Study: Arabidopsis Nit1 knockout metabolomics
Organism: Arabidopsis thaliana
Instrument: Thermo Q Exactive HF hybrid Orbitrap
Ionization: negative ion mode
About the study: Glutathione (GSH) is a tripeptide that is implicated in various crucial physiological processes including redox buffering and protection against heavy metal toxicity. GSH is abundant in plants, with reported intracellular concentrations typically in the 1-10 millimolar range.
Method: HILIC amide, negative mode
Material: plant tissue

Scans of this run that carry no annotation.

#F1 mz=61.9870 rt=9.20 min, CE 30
#peak_mz|Intensity
61.9870|100

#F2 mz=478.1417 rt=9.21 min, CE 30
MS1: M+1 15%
#peak_mz|Intensity
61.9870|100
216.1735|2

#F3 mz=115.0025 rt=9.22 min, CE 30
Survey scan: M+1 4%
#peak_mz|Intensity
50.3648|1
54.4531|1
71.0126|100
93.3449|2
93.7290|2
106.2561|2
115.0027|12

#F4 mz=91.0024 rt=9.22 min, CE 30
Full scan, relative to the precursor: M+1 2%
#peak_mz|Intensity
64.7406|94
73.9809|96
75.3205|100

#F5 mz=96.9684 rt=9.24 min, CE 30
#peak_mz|Intensity
78.9578|100
96.9684|16

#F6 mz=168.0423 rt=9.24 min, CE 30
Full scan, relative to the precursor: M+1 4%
#peak_mz|Intensity
78.9578|100
168.0422|8

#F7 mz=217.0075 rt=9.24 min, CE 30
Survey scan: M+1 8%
#peak_mz|Intensity
61.9870|4
88.0392|11
96.9686|1
114.0186|2
115.0027|4
132.0292|100
132.0531|1
217.0077|1

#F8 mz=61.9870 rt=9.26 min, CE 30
#peak_mz|Intensity
61.9870|100

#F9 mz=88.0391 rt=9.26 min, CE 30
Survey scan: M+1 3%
#peak_mz|Intensity
55.6504|1
75.0849|1
88.0392|100

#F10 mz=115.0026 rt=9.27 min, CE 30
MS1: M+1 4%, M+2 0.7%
#peak_mz|Intensity
71.0126|100
77.2961|2
115.0027|16

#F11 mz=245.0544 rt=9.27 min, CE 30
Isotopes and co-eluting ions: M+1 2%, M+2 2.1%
#peak_mz|Intensity
61.9870|100

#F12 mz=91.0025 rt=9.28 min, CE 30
#peak_mz|Intensity
55.0161|100

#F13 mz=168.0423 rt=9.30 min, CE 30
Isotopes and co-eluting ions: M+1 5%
#peak_mz|Intensity
78.9578|100
168.0426|6

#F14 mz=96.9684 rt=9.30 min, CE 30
#peak_mz|Intensity
78.9578|100
96.9685|13

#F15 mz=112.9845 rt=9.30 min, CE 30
#peak_mz|Intensity
68.9945|90
86.5044|94
99.6302|100

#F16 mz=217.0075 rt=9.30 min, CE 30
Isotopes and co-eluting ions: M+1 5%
#peak_mz|Intensity
61.9871|10
88.0392|12
115.0027|5
132.0292|100
217.0080|2

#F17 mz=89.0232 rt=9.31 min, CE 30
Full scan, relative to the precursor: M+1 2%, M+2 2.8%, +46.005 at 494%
#peak_mz|Intensity
52.4784|11
60.9920|13
62.1471|13
63.6040|11
67.1992|10
72.7377|9
89.0232|100

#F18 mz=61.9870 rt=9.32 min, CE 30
#peak_mz|Intensity
61.9870|100

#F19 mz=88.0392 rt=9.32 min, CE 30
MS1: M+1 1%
#peak_mz|Intensity
57.6953|2
60.3611|2
63.1885|2
67.7695|2
80.5337|2
88.0392|100

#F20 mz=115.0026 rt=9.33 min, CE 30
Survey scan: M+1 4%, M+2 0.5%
#peak_mz|Intensity
53.3856|2
63.8380|2
71.0125|100
115.0023|13

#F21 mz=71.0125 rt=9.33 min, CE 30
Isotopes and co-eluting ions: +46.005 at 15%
#peak_mz|Intensity
60.4802|15
71.0125|100

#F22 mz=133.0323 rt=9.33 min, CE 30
#peak_mz|Intensity
71.0126|61
72.9918|11
89.0232|9
115.0026|100

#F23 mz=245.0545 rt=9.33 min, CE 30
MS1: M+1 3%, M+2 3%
#peak_mz|Intensity
61.9870|100
213.7786|6

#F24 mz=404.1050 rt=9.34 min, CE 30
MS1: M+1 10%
#peak_mz|Intensity
61.9870|100

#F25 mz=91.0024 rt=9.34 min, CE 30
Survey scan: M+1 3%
#peak_mz|Intensity
75.5371|100
79.8490|98
80.5221|87
87.9836|100

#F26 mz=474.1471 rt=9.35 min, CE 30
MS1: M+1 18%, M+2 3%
#peak_mz|Intensity
88.0392|15
115.0026|6
132.0292|100

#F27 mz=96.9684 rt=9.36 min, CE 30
#peak_mz|Intensity
78.9578|100
96.9684|16

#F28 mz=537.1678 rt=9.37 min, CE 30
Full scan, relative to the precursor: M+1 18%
#peak_mz|Intensity
54.0209|2
75.0075|9
96.9687|3
124.9950|2
129.0183|4
195.0505|100
211.9304|2
214.0654|8
214.0918|13
365.2284|2

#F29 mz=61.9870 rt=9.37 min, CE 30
#peak_mz|Intensity
61.9870|100

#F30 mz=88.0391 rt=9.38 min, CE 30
#peak_mz|Intensity
55.1834|3
88.0391|100

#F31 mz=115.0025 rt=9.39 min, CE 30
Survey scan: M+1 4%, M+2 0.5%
#peak_mz|Intensity
59.7574|2
71.0126|100
87.9509|2
108.8049|2
115.0028|13

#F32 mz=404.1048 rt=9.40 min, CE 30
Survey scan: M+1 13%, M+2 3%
#peak_mz|Intensity
61.9870|100

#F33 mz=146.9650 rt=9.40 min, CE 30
#peak_mz|Intensity
57.0332|4
59.0124|3
61.0769|3
61.9870|100
85.0281|26
87.0074|41
90.1112|3
103.0393|3
124.8985|3

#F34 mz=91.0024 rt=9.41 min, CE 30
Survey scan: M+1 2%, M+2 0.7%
#peak_mz|Intensity
55.4331|100

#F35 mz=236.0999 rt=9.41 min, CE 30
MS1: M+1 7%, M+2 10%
#peak_mz|Intensity
61.9870|100
217.2457|1
217.2660|1

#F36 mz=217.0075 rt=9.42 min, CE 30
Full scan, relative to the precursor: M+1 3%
#peak_mz|Intensity
61.9870|9
88.0391|14
115.0020|5
132.0292|100
217.0078|1

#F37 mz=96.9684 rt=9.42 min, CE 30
#peak_mz|Intensity
78.9578|100
96.9684|16

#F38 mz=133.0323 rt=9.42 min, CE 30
#peak_mz|Intensity
71.0125|60
72.9918|12
89.0232|8
115.0026|100

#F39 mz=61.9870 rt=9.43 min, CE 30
#peak_mz|Intensity
61.9870|100

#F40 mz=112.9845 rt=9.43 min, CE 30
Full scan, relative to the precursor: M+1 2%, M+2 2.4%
#peak_mz|Intensity
56.9182|90
57.4782|90
63.8368|100
87.6330|91

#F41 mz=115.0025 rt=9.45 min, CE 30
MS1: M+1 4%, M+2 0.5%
#peak_mz|Intensity
62.2419|2
63.7089|3
71.0126|100
96.4577|3
108.8586|3
115.0022|13

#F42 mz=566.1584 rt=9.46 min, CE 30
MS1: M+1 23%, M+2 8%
#peak_mz|Intensity
61.9870|100

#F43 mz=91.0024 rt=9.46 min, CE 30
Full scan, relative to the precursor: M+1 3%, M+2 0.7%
#peak_mz|Intensity
53.5413|96
60.2915|100
66.1271|98
73.1309|85
80.5360|91

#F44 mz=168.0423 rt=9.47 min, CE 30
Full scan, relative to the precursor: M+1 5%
#peak_mz|Intensity
78.9578|100
168.0423|8

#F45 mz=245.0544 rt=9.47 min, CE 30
#peak_mz|Intensity
61.9870|100
124.9357|1

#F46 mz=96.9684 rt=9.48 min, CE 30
#peak_mz|Intensity
78.9578|100
96.9684|14

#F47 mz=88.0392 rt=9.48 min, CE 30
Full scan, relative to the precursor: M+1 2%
#peak_mz|Intensity
54.4066|6
62.5673|5
72.3595|5
80.3717|5
88.0392|100

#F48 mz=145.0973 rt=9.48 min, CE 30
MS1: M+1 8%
#peak_mz|Intensity
51.7653|2
54.3801|2
65.7691|2
69.1571|2
92.2877|2
93.2621|2
93.2684|2
115.8934|1
142.1035|2
145.0973|100

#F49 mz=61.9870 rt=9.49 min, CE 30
#peak_mz|Intensity
61.9870|100

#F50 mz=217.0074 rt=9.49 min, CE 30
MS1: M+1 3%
#peak_mz|Intensity
61.9870|6
85.0282|1
88.0392|10
96.9682|2
114.0191|1
115.0026|4
132.0292|100

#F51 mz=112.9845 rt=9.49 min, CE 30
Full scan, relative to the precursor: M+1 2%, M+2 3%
#peak_mz|Intensity
68.9945|100
73.0901|76
99.5769|68

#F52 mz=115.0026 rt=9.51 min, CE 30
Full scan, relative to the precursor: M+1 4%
#peak_mz|Intensity
71.0126|100
89.8784|3
115.0023|9

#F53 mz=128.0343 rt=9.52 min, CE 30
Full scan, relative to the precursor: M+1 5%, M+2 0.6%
#peak_mz|Intensity
61.6417|2
63.1286|2
77.2499|2
91.4020|2
102.0836|1
128.0343|100

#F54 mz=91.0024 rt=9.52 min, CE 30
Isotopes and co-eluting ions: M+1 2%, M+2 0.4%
#peak_mz|Intensity
66.3966|87
84.7267|100

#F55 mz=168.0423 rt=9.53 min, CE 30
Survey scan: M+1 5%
#peak_mz|Intensity
78.9578|100
168.0424|7

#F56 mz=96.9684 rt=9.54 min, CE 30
#peak_mz|Intensity
78.9578|100
96.9685|13

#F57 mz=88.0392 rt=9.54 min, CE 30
#peak_mz|Intensity
51.0282|7
52.2633|5
52.8779|6
53.7931|5
54.5162|6
62.5738|6
81.3538|6
88.0394|100

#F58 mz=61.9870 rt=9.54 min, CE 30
#peak_mz|Intensity
61.9870|100

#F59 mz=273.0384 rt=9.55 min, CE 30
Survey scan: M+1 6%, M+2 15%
#peak_mz|Intensity
78.9577|12
96.9687|1
110.9841|30
217.2193|1
241.0118|13
273.0384|100

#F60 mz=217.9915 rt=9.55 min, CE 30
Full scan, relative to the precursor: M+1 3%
#peak_mz|Intensity
71.0126|4
72.9918|4
115.0026|18
128.0345|2
133.0132|100
146.0444|6
217.9909|1

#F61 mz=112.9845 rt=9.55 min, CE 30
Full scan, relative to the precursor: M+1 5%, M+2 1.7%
#peak_mz|Intensity
64.6559|74
68.9945|100

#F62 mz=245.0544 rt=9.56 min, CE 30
#peak_mz|Intensity
61.9870|100
78.9577|2
152.9947|2
171.0049|1

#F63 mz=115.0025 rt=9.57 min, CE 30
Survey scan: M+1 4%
#peak_mz|Intensity
60.0711|3
71.0125|100
77.6103|3
87.4606|3
115.0028|5
